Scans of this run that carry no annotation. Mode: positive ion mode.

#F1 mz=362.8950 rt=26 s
MZ: 323.205 320.227 320.128 230.883 226.945 203.050 159.961 158.965 91.046 90.977
height: 7 4 4 4 7 4 3 68 5 100

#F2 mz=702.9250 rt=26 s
MZ: 294.940 242.933 227.946 226.952 207.024 160.973 158.965 122.929 106.949 90.978
height: 5 4 4 100 4 5 62 5 5 62

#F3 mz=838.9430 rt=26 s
MZ: 446.889 431.889 430.913 362.928 294.940 242.923 227.961 226.952 158.965 90.977
height: 4 5 5 32 9 9 5 100 26 13

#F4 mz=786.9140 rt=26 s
MZ: 378.900 362.928 310.915 242.927 226.951 174.938 158.965 122.928 106.951 90.978
height: 11 13 8 100 62 22 20 11 42 12

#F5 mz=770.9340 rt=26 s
MZ: 378.900 362.927 361.895 242.926 226.951 174.933 161.023 158.967 106.949 90.977
height: 3 18 4 6 100 4 3 55 4 34

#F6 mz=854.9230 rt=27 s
MZ: 446.881 378.901 310.913 244.934 242.926 226.951 174.939 158.965 106.953 90.979
height: 8 27 13 9 100 37 20 9 20 10

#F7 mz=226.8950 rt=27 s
MZ: 209.123 188.083 183.033 180.032 145.930 116.934 101.931 90.988 90.981
height: 37 66 55 45 100 71 45 33 45

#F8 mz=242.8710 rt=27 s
MZ: 224.180 203.021 197.126 196.088 189.112 186.906 183.936 182.093 174.970 142.911
height: 26 17 25 48 100 30 17 41 55 19

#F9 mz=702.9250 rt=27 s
MZ: 473.051 431.876 329.107 242.917 227.953 226.950 158.964 150.078 106.949 90.979
height: 7 7 10 10 8 100 71 7 9 41

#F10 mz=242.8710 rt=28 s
MZ: 228.083 227.064 204.913 202.963 188.014 187.012 186.909 185.023 158.976 157.085
height: 54 52 29 33 77 30 100 29 44 35

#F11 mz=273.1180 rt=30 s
MZ: 255.177 254.921 239.978 237.004 198.971 188.995 188.909 186.967 114.949 107.048
height: 48 100 34 32 50 32 79 30 80 32

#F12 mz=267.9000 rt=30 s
MZ: 250.921 250.043 250.003 227.127 222.968 216.976 189.856 156.924 140.979 136.905
height: 62 74 100 54 90 90 44 51 48 52

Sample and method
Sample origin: Lecanicillium psalliotae
Mass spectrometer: Xevo TQ MS
Study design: Pure cultures of the hyperparasitic fungus Lecanicillium psalliotae were grown on different solid substrates (oats, brown rice, white rice, coffee) to compare their metabolite profiles. Runs include blanks and a pooled QC.
Medium: oats
Strain: H35
Dataset: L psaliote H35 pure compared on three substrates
